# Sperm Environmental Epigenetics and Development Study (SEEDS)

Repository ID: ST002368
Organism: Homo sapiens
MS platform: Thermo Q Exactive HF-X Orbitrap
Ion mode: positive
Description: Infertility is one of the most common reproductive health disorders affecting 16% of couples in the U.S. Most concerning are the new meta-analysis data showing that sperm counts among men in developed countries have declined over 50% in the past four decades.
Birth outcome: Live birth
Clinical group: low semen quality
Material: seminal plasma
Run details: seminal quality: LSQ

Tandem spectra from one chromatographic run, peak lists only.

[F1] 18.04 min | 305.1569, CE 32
peak_mz: [51.9403, 67.9351, 84.9379, 102.9482, 200.8581, 201.8657, 202.8735, 203.8793, 216.8899, 217.8565, 218.8683, 219.8750, 220.8842, 221.8841, 230.8673, 232.8848, 234.8996, 242.9053, 276.8548, 277.8521, 290.9627, 305.1582]
height: [77, 149, 39, 33, 25, 166, 374, 116, 70, 36, 429, 163, 577, 60, 37, 30, 98, 71, 26, 36, 178, 1000]

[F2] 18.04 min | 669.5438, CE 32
peak_mz: [146.9820, 234.1424, 283.2653, 311.2863, 669.5441]
height: [19, 16, 15, 13, 1000]

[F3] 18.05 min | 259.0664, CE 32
peak_mz: [51.9407, 67.9351, 83.9296, 84.9376, 144.9586, 167.0196, 170.1192, 183.0156, 185.0298, 197.0309, 201.0258, 201.8665, 203.8831, 212.9766, 213.0257, 215.0403, 218.8677, 219.8761, 220.8808, 227.0514, 231.0373, 245.0510]
height: [30, 66, 26, 22, 28, 109, 30, 62, 306, 149, 78, 76, 63, 33, 37, 991, 200, 228, 55, 91, 59, 1000]

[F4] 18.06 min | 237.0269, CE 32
peak_mz: [71.0494, 73.0471, 76.9324, 93.9351, 106.9437, 107.0508, 108.9595, 120.9581, 122.9739, 126.9687, 132.9785, 148.9714, 150.9911, 160.9733, 161.0094, 189.0040, 191.0191, 204.9980, 207.0679, 209.0336, 222.9543, 223.0634]
height: [261, 148, 123, 100, 550, 83, 1000, 87, 129, 121, 86, 156, 162, 87, 113, 94, 218, 100, 146, 137, 182, 788]

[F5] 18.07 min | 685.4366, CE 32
peak_mz: [184.0741, 402.6997, 685.4352]
height: [68, 13, 1000]

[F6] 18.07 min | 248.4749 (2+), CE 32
peak_mz: [57.0703, 99.0443, 128.9645, 146.9742, 147.9907, 159.0643, 160.9882, 170.9960, 186.0051, 188.0209, 189.0073, 216.0187, 220.0385, 220.4442, 227.4511, 227.9511, 229.4506, 233.1540, 234.0300, 235.0198, 236.4566, 289.9168]
height: [175, 209, 170, 402, 350, 621, 165, 211, 356, 927, 383, 197, 197, 300, 1000, 470, 238, 251, 426, 241, 415, 248]

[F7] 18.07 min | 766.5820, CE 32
peak_mz: [57.0697, 95.9118, 184.0750, 194.2281, 625.5206, 766.5814]
height: [13, 13, 30, 15, 25, 1000]

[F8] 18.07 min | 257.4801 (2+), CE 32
peak_mz: [125.0267, 140.0687, 146.9746, 166.9467, 180.9609, 194.9789, 196.9550, 197.9571, 200.8950, 202.8848, 203.8833, 210.9720, 214.9692, 217.8818, 218.8823, 219.8825, 224.9895, 225.0754, 227.4523, 228.9843, 236.4635, 242.9983]
height: [361, 148, 103, 127, 821, 335, 678, 123, 135, 476, 146, 1000, 147, 366, 389, 261, 233, 110, 172, 109, 121, 134]

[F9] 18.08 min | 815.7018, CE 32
peak_mz: [60.0809, 86.0965, 104.1072, 125.0000, 184.0736]
height: [14, 92, 13, 65, 1000]

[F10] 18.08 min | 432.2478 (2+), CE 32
peak_mz: [71.0732, 71.0855, 86.0966, 125.0004, 140.9845, 155.9618, 163.0159, 168.9717, 169.9779, 181.0254, 184.0737, 189.0046, 190.0048, 191.0012, 229.0480, 332.1798, 386.1639, 419.2552, 420.2573, 478.3300, 479.3333, 550.3248]
height: [41, 27, 457, 174, 54, 98, 186, 35, 61, 37, 450, 64, 51, 28, 27, 26, 71, 102, 28, 1000, 198, 57]

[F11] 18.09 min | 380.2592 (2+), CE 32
peak_mz: [77.7180, 86.0967, 90.9768, 100.1121, 104.1072, 184.0729, 211.7342, 221.1561, 256.0020, 260.1356, 260.6367, 264.2703, 364.2903, 370.7566, 371.2528, 371.7550, 373.2869]
height: [89, 142, 109, 1000, 153, 416, 82, 132, 469, 405, 97, 163, 262, 225, 604, 334, 406]

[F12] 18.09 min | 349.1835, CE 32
peak_mz: [139.0159, 196.9706, 200.8788, 216.8740, 217.8807, 218.8907, 272.9817, 302.9466, 320.9590, 321.3643, 349.1830]
height: [18, 9, 44, 40, 11, 37, 60, 49, 62, 8, 1000]

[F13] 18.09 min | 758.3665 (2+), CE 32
peak_mz: [124.9993, 184.0732, 405.8704, 435.9173, 437.9138, 439.9144, 453.9217, 538.8759, 584.9050, 594.8934, 595.8954, 596.8939, 598.8907, 599.8901, 600.8889, 612.8893, 613.9042, 755.8654, 772.8743, 916.8251, 917.8241, 918.8489]
height: [69, 1000, 78, 52, 66, 211, 81, 55, 59, 51, 74, 220, 513, 246, 63, 94, 97, 82, 50, 54, 68, 60]

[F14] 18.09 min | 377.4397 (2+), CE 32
peak_mz: [202.8721, 260.9323, 278.9440, 296.9543, 297.2387, 312.3751, 316.9613, 321.3799, 321.8741, 328.4023, 331.3949, 337.4101, 340.4025, 340.9037, 346.9164, 347.4130, 348.9150, 349.4083, 349.9082, 356.4159, 356.9196, 358.4128]
height: [110, 105, 149, 217, 106, 82, 110, 124, 93, 121, 76, 101, 220, 122, 77, 99, 111, 1000, 420, 125, 109, 242]

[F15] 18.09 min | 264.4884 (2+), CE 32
peak_mz: [57.9351, 74.9377, 96.9376, 128.9642, 146.9745, 208.8833, 209.8776, 210.8805, 218.4448, 220.4433, 220.9455, 227.4518, 227.9522, 229.4504, 234.4600, 234.9598, 236.4572, 236.9565, 241.8614, 243.4651, 243.9661, 289.9180]
height: [77, 117, 76, 76, 205, 69, 80, 96, 100, 228, 63, 1000, 366, 124, 519, 187, 444, 186, 64, 191, 65, 160]

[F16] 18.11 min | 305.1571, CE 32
peak_mz: [51.9403, 67.9350, 84.9378, 102.9485, 184.8638, 201.8653, 202.8733, 203.8796, 216.8905, 217.8559, 218.8680, 219.8749, 220.8839, 221.8842, 230.8650, 232.8837, 234.9002, 242.9053, 272.9535, 277.8520, 290.9630, 305.1581]
height: [80, 150, 43, 35, 24, 158, 377, 109, 60, 31, 461, 170, 605, 54, 40, 33, 109, 90, 25, 29, 162, 1000]

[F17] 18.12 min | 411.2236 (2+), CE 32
peak_mz: [67.0547, 71.0859, 79.0550, 80.9477, 81.0700, 85.1011, 86.0965, 91.0552, 95.0857, 105.0698, 155.9619, 184.0744, 216.9557, 229.9421, 259.0056, 340.2176, 378.7522, 379.2612, 386.1621, 387.7637, 394.7655, 396.2507]
height: [190, 343, 247, 328, 453, 195, 236, 192, 352, 181, 413, 1000, 373, 241, 237, 243, 899, 460, 260, 351, 264, 178]

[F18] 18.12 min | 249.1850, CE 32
peak_mz: [57.9349, 96.9377, 114.9501, 115.0758, 130.9999, 144.9591, 146.9756, 147.9913, 161.0956, 163.0401, 170.9989, 175.9870, 189.0096, 193.9973, 209.8759, 211.8950, 217.0121, 227.9529, 233.1538, 235.0129, 236.9565, 249.1862]
height: [10, 14, 11, 14, 9, 11, 18, 37, 10, 14, 12, 9, 23, 12, 13, 10, 9, 27, 83, 15, 15, 1000]

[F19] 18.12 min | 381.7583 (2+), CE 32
peak_mz: [69.8640, 100.1113, 105.0346, 132.7254, 184.0732, 212.4757, 235.0259, 269.9629, 282.8737, 381.7605]
height: [260, 764, 317, 255, 1000, 300, 628, 340, 269, 413]

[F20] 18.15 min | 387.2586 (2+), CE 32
peak_mz: [76.2265, 79.1855, 86.0963, 87.0205, 184.0730, 198.8299, 202.8740, 220.0291, 278.9390, 293.1545, 370.7477, 372.9249, 378.7516]
height: [202, 227, 337, 240, 1000, 228, 257, 202, 226, 243, 338, 309, 316]

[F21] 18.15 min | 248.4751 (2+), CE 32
peak_mz: [99.0442, 115.0760, 146.9751, 147.9900, 159.0648, 175.9860, 186.0069, 188.0233, 189.0064, 216.0225, 217.0159, 220.0450, 220.4428, 227.4527, 227.9531, 229.4510, 233.1537, 234.0299, 235.0130, 236.4571, 289.9207, 302.7916]
height: [219, 227, 385, 362, 677, 197, 286, 1000, 341, 202, 199, 185, 496, 848, 440, 223, 401, 510, 225, 507, 286, 241]

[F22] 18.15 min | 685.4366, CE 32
peak_mz: [184.0739, 264.7978, 302.8129, 685.4352]
height: [43, 12, 13, 1000]

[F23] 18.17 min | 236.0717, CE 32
peak_mz: [51.9404, 75.9354, 83.9298, 101.9407, 105.0333, 106.9438, 106.9638, 107.9618, 108.9593, 118.9430, 125.9712, 127.9687, 130.9430, 174.0061, 175.9982, 176.0231, 189.9567, 193.9978, 207.9678, 208.0476, 221.9550, 221.9962]
height: [160, 95, 149, 99, 145, 113, 165, 1000, 304, 89, 302, 154, 121, 744, 232, 338, 116, 110, 153, 167, 174, 115]

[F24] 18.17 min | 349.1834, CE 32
peak_mz: [64.9778, 139.0156, 199.8713, 200.8793, 215.8021, 216.8739, 218.8904, 232.9032, 272.9818, 302.7759, 302.9466, 320.9605, 349.1837]
height: [8, 14, 9, 46, 9, 33, 53, 8, 56, 13, 62, 72, 1000]

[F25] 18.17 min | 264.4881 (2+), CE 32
peak_mz: [57.9348, 74.9377, 82.0650, 96.9375, 128.9638, 146.9750, 209.8789, 210.8797, 218.4482, 220.4432, 220.9443, 224.8791, 227.4516, 227.9521, 229.4483, 234.4595, 234.9597, 236.4570, 236.9567, 243.4653, 243.9651, 289.9188]
height: [59, 98, 81, 105, 76, 215, 77, 101, 71, 227, 100, 60, 1000, 342, 120, 458, 154, 500, 149, 135, 60, 168]

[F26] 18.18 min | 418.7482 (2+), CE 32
peak_mz: [65.7123, 71.0858, 85.1012, 86.0968, 91.0545, 107.0493, 121.8217, 149.0243, 163.0158, 180.6467, 184.0747, 203.1461, 244.3335, 302.8074, 359.1680, 371.3389, 387.2436, 478.3293, 479.3355]
height: [248, 524, 350, 476, 328, 334, 200, 734, 231, 203, 443, 196, 248, 389, 537, 218, 204, 1000, 261]

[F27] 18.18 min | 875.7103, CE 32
peak_mz: [69.0696, 71.0855, 81.0698, 83.0849, 85.1004, 86.0961, 91.0547, 93.0697, 95.0856, 109.1013, 478.3254, 526.3359, 549.4888, 571.4718, 586.0441, 593.4705, 597.4996, 619.4622, 621.4838, 875.7110]
height: [22, 50, 52, 29, 27, 28, 25, 25, 53, 38, 23, 35, 55, 67, 24, 38, 37, 49, 31, 1000]

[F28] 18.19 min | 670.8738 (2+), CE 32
peak_mz: [126.0551, 138.0550, 144.0658, 168.0662, 186.0764, 204.0867, 252.2682, 261.0044, 264.2686, 265.2717, 279.0022, 279.9996, 282.2785, 321.0239, 333.0259, 381.0345, 382.0313, 400.0396, 576.5733, 900.6806, 974.6078, 975.6110]
height: [336, 320, 263, 136, 392, 548, 82, 98, 1000, 170, 238, 252, 99, 125, 152, 85, 110, 75, 162, 101, 112, 137]

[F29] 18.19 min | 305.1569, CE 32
peak_mz: [51.9402, 67.9350, 84.9380, 102.9482, 184.8638, 201.8657, 202.8733, 203.8797, 216.8897, 217.8570, 218.8680, 219.8748, 220.8842, 221.8845, 230.8665, 232.8831, 234.8997, 236.8780, 242.9045, 272.9516, 290.9630, 305.1579]
height: [83, 125, 42, 30, 23, 160, 388, 124, 67, 34, 437, 161, 585, 64, 50, 34, 99, 26, 70, 32, 174, 1000]

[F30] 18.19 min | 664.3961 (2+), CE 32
peak_mz: [226.0679, 327.0782, 347.0931, 365.1022, 383.1408, 388.1222, 439.2023, 440.2052, 495.2655, 496.2648, 551.3345, 552.3364, 607.3843, 608.4050, 664.3956, 778.6259, 779.6187, 940.6718, 941.6581, 1102.6877, 1305.7773, 1306.7838]
height: [40, 42, 26, 31, 69, 62, 91, 44, 144, 96, 98, 74, 84, 69, 1000, 104, 37, 327, 113, 43, 810, 410]

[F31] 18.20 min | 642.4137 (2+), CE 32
peak_mz: [126.0544, 138.0547, 141.9956, 155.0159, 186.0218, 198.0196, 200.0386, 204.0323, 212.0401, 214.0537, 216.0314, 228.0690, 242.0835, 264.2696, 339.1960, 340.1964, 357.2075, 358.2121, 548.4166, 577.4225, 578.4298, 596.4398]
height: [185, 203, 179, 169, 606, 310, 283, 272, 168, 329, 283, 239, 190, 616, 657, 600, 1000, 540, 331, 296, 668, 566]

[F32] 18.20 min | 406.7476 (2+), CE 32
peak_mz: [78.3925, 86.0965, 125.0007, 136.1871, 163.0158, 181.0252, 184.0737, 189.0063, 329.1787, 331.1361, 333.1512, 334.1706, 335.1664, 335.2572, 336.1660, 337.1673, 419.2548, 478.3298, 479.3349, 502.3274, 789.4287]
height: [24, 414, 81, 26, 185, 42, 76, 31, 71, 48, 161, 224, 1000, 55, 126, 29, 64, 957, 159, 135, 34]

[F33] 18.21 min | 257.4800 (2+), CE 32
peak_mz: [96.9389, 125.0274, 180.9607, 182.9411, 194.9761, 196.9557, 197.9587, 199.8749, 200.8956, 202.8853, 203.8847, 210.9731, 211.0152, 216.8853, 217.8835, 218.8827, 219.8834, 220.8881, 224.9878, 227.4500, 228.9834, 242.9981]
height: [92, 386, 766, 107, 373, 671, 94, 134, 140, 498, 202, 1000, 138, 104, 352, 456, 152, 108, 333, 184, 98, 192]

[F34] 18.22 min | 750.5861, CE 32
peak_mz: [184.0742, 203.0528, 570.5145, 588.5350, 750.5860]
height: [6, 10, 8, 6, 1000]

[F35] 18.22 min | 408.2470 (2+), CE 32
peak_mz: [86.0966, 95.0853, 125.0007, 155.9611, 163.0159, 170.9947, 171.9928, 174.9897, 184.0741, 186.0079, 189.0062, 190.0035, 225.0408, 226.0372, 239.0578, 337.1640, 338.1648, 339.1669, 419.2542, 478.3297, 479.3342, 502.3305]
height: [431, 50, 146, 58, 182, 58, 53, 60, 259, 48, 112, 77, 47, 57, 49, 141, 421, 104, 101, 1000, 197, 110]

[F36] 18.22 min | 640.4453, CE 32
peak_mz: [140.0009, 154.0158, 181.0511, 182.0114, 184.0269, 196.0278, 198.0429, 200.0212, 202.0375, 210.0441, 212.0586, 214.0375, 216.0525, 223.1018, 226.0738, 228.0537, 240.0898, 254.1080, 268.1242, 338.1996, 594.4353, 640.4357]
height: [381, 316, 236, 318, 1000, 593, 432, 372, 462, 378, 503, 504, 326, 271, 388, 254, 293, 239, 258, 496, 284, 232]

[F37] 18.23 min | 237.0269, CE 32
peak_mz: [71.0495, 73.0469, 76.9323, 93.9349, 94.9430, 106.9438, 107.0513, 108.9595, 116.9832, 122.9735, 126.9690, 148.9733, 150.9902, 160.9741, 177.0041, 189.0052, 191.0197, 205.0024, 207.0670, 209.0335, 222.9544, 223.0636]
height: [279, 148, 78, 119, 103, 492, 83, 1000, 84, 115, 110, 104, 147, 109, 99, 83, 203, 128, 174, 159, 194, 811]

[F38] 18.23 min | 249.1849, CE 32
peak_mz: [96.9371, 115.0757, 131.0008, 144.9579, 146.9741, 147.9907, 160.9861, 161.0945, 189.0067, 208.8860, 220.9439, 221.0445, 227.9536, 233.1532, 236.9583, 249.1860]
height: [14, 16, 10, 10, 28, 28, 9, 14, 23, 12, 13, 11, 20, 91, 13, 1000]

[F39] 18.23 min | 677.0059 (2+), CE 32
peak_mz: [104.1069, 125.0009, 140.0696, 163.0159, 184.0345, 184.0737, 185.0767, 196.0279, 264.2692, 337.1793, 339.1934, 357.2105, 478.3312, 479.3308, 502.3284, 503.3306, 560.4988, 575.5016, 758.5762, 759.5861, 850.6719, 851.6679]
height: [74, 111, 63, 56, 62, 1000, 56, 54, 107, 60, 61, 104, 340, 75, 600, 118, 84, 156, 101, 62, 62, 130]

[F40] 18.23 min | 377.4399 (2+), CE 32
peak_mz: [84.9369, 202.8728, 220.8835, 260.9308, 278.9429, 296.9512, 302.7955, 316.9594, 321.3800, 328.3996, 328.9028, 331.3980, 337.4102, 340.4032, 340.9007, 346.9225, 348.9113, 349.4085, 349.9076, 356.4171, 358.4166, 358.9151]
height: [75, 131, 73, 89, 155, 281, 77, 185, 141, 176, 98, 104, 98, 369, 125, 83, 154, 1000, 526, 195, 254, 98]

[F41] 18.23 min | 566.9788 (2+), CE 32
peak_mz: [82.0649, 136.4025, 210.0386, 236.2392, 252.2708, 264.2685, 265.2721, 282.2812, 339.1965, 357.2070, 520.5065, 548.5372, 577.4357, 821.8772]
height: [25, 16, 17, 46, 65, 1000, 132, 63, 23, 34, 34, 61, 27, 19]

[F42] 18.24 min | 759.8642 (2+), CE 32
peak_mz: [125.0000, 184.0735, 185.0766, 598.8886]
height: [54, 1000, 151, 14]

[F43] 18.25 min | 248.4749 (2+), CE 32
peak_mz: [96.9380, 99.0436, 100.9497, 115.0758, 146.9748, 147.9908, 159.0649, 186.0065, 188.0213, 189.0081, 193.9986, 201.8669, 202.0294, 220.4429, 227.4514, 227.9538, 229.4485, 229.9483, 233.1506, 234.0289, 236.4572, 289.9190]
height: [129, 134, 97, 161, 282, 147, 425, 165, 612, 259, 109, 100, 119, 392, 1000, 282, 192, 113, 183, 273, 335, 180]

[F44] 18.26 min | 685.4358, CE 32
peak_mz: [87.0487, 184.0741, 264.2704, 314.2232, 685.4323]
height: [10, 36, 13, 11, 1000]

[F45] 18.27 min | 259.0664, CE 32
peak_mz: [51.9402, 67.9350, 80.9482, 167.0188, 170.1169, 183.0154, 185.0294, 185.0618, 197.0299, 201.0251, 201.8646, 202.8726, 203.8803, 213.0275, 215.0402, 218.8678, 219.8762, 220.8824, 227.0510, 231.0397, 232.8839, 245.0509]
height: [34, 55, 28, 95, 29, 57, 290, 25, 124, 64, 84, 24, 45, 51, 1000, 195, 175, 57, 78, 51, 22, 951]

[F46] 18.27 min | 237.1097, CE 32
peak_mz: [71.0493, 73.0473, 76.9329, 90.9757, 93.9345, 94.9425, 106.9437, 107.0507, 108.9594, 120.9580, 122.9739, 126.9691, 148.9733, 150.9882, 160.9733, 161.0093, 191.0192, 205.0059, 207.0672, 209.0332, 222.9546, 223.0638]
height: [244, 137, 124, 80, 112, 117, 533, 82, 1000, 79, 97, 86, 118, 119, 104, 103, 184, 131, 133, 164, 199, 710]

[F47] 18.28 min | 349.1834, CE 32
peak_mz: [139.0153, 199.8712, 200.8782, 214.8949, 216.8732, 218.8919, 232.9005, 272.9825, 302.9464, 320.9607, 349.1831]
height: [18, 9, 57, 10, 42, 51, 9, 72, 54, 68, 1000]

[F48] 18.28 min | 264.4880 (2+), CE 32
peak_mz: [57.9354, 74.9380, 96.9377, 128.9643, 146.9745, 209.8784, 210.8817, 218.4467, 220.4445, 220.9445, 227.4517, 227.9516, 229.4492, 234.4597, 234.9591, 236.4570, 236.9530, 241.8613, 243.4642, 243.9645, 271.9081, 289.9187]
height: [59, 113, 117, 74, 180, 59, 69, 81, 204, 71, 1000, 301, 160, 426, 128, 472, 130, 65, 177, 86, 68, 147]

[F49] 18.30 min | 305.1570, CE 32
peak_mz: [51.9403, 67.9350, 84.9376, 102.9484, 200.8574, 201.8660, 202.8734, 203.8800, 216.8893, 217.8571, 218.8681, 219.8749, 220.8839, 221.8850, 230.8662, 232.8826, 234.8996, 242.9040, 272.9503, 277.8504, 290.9626, 305.1578]
height: [74, 144, 46, 29, 24, 159, 391, 126, 60, 45, 475, 176, 622, 57, 45, 33, 99, 94, 29, 32, 183, 1000]

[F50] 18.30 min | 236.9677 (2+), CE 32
peak_mz: [71.0494, 82.9441, 93.9346, 94.9428, 106.9438, 108.9594, 120.9576, 122.9747, 126.9686, 148.9736, 150.9904, 160.9738, 161.0086, 177.0034, 189.0060, 191.0193, 205.0034, 207.0705, 209.0340, 222.9536, 223.0635, 240.9629]
height: [225, 83, 84, 88, 403, 1000, 85, 136, 109, 92, 129, 88, 91, 85, 98, 175, 118, 112, 117, 197, 489, 169]

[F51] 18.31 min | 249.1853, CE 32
peak_mz: [57.9352, 96.9374, 115.0760, 116.9844, 146.9745, 147.9914, 152.9862, 163.0396, 180.9279, 189.0065, 203.8815, 205.0040, 208.8831, 209.8765, 217.0152, 217.9507, 218.8706, 220.9471, 227.9529, 233.1538, 235.0228, 249.1860]
height: [9, 14, 15, 10, 26, 31, 12, 14, 9, 18, 9, 8, 9, 9, 13, 9, 8, 15, 29, 92, 12, 1000]

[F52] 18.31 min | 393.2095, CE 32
peak_mz: [80.9475, 133.1016, 149.0602, 270.2769, 302.7699, 302.8447, 348.4107, 349.4126, 356.4171, 393.2069]
height: [14, 12, 25, 18, 15, 11, 14, 17, 14, 1000]

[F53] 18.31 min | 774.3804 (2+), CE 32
peak_mz: [125.0005, 184.0736, 185.0775, 405.8706, 435.9171, 437.9240, 439.9161, 440.9221, 453.9265, 584.9066, 594.9037, 596.8951, 598.8901, 599.8934, 612.8987, 731.7749, 743.8879, 757.8646, 758.8666, 771.8455, 916.8510, 917.8509]
height: [52, 1000, 33, 20, 26, 19, 96, 27, 22, 39, 25, 35, 172, 73, 44, 18, 22, 72, 34, 26, 54, 19]

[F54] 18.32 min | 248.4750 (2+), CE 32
peak_mz: [96.9381, 99.0441, 115.0747, 146.9737, 147.9903, 159.0657, 186.0059, 188.0228, 189.0075, 203.8802, 217.0096, 220.4445, 220.9434, 227.4516, 227.9519, 229.4485, 233.1528, 234.0303, 235.0220, 236.4577, 236.9579, 289.9169]
height: [236, 257, 192, 428, 463, 826, 291, 843, 417, 179, 233, 487, 234, 1000, 431, 276, 339, 468, 229, 522, 248, 397]

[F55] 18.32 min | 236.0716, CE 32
peak_mz: [51.9404, 83.9298, 104.9482, 105.0342, 106.9439, 106.9637, 107.9618, 108.9593, 125.9717, 127.9680, 130.9438, 144.9588, 174.0063, 175.9977, 176.0225, 189.9559, 190.0405, 193.9981, 207.9678, 208.0477, 221.9561, 222.0278]
height: [186, 176, 82, 106, 96, 129, 1000, 206, 431, 174, 165, 89, 749, 236, 387, 121, 83, 90, 142, 123, 176, 101]

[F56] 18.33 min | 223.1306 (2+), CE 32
peak_mz: [87.0806, 127.9562, 132.9785, 145.9670, 149.0233, 158.9959, 159.9823, 162.9883, 163.0051, 163.9774, 177.0067, 177.9937, 186.9915, 189.0085, 191.1055, 195.0802, 205.0009, 207.0333, 210.0328, 223.1329, 225.0430, 227.0211]
height: [194, 164, 49, 282, 56, 62, 175, 47, 71, 90, 213, 125, 64, 94, 43, 72, 48, 75, 49, 135, 1000, 105]

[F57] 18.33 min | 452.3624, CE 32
peak_mz: [113.0824, 184.0709, 186.0641, 202.8731, 203.8811, 220.8840, 275.9408, 304.9406, 311.2573, 452.3632]
height: [12, 12, 46, 8, 13, 11, 8, 7, 8, 1000]

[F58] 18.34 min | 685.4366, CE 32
peak_mz: [83.9160, 184.0734, 302.8047, 575.0309, 685.4348]
height: [15, 46, 17, 19, 1000]

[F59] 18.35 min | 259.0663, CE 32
peak_mz: [51.9403, 67.9350, 84.9386, 102.9481, 144.9590, 167.0190, 170.1189, 183.0149, 185.0296, 197.0302, 201.0254, 201.8658, 203.8827, 212.9748, 213.0297, 215.0403, 218.8682, 219.8761, 220.8852, 227.0518, 231.0370, 245.0510]
height: [34, 44, 21, 19, 31, 89, 33, 56, 292, 131, 79, 85, 31, 23, 34, 965, 214, 189, 50, 89, 66, 1000]

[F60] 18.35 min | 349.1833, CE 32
peak_mz: [139.0153, 200.8792, 216.8700, 218.8905, 232.9041, 268.9933, 272.9828, 302.7704, 302.9467, 320.9606, 338.9721, 349.1829]
height: [14, 58, 41, 49, 12, 9, 65, 15, 64, 88, 9, 1000]

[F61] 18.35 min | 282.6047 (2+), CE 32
peak_mz: [57.0703, 57.9351, 59.9306, 79.0541, 89.0606, 115.0751, 133.0852, 140.9850, 181.9266, 193.8705, 195.8782, 198.9319, 211.8794, 213.8864, 228.9410, 229.9407, 250.1785, 267.8716, 267.9611, 268.9652, 285.9757, 306.9880]
height: [151, 172, 226, 146, 222, 138, 137, 189, 245, 137, 181, 147, 318, 150, 395, 267, 279, 290, 1000, 159, 150, 286]

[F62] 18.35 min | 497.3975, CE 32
peak_mz: [173.8667, 203.8808, 219.8731, 257.9298, 285.7863, 289.9201, 298.7990, 302.8055, 303.8026, 315.8084, 316.8051, 451.9044, 453.8956, 454.8954, 455.8930, 468.9025, 469.9088, 497.3979]
height: [16, 25, 19, 19, 21, 21, 19, 52, 24, 21, 29, 27, 21, 163, 46, 33, 57, 1000]

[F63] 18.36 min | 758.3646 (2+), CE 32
peak_mz: [125.0002, 184.0735, 184.1018, 185.0762, 439.9201, 596.9025, 598.8918, 599.8942, 613.9041]
height: [51, 1000, 21, 12, 13, 15, 39, 19, 16]
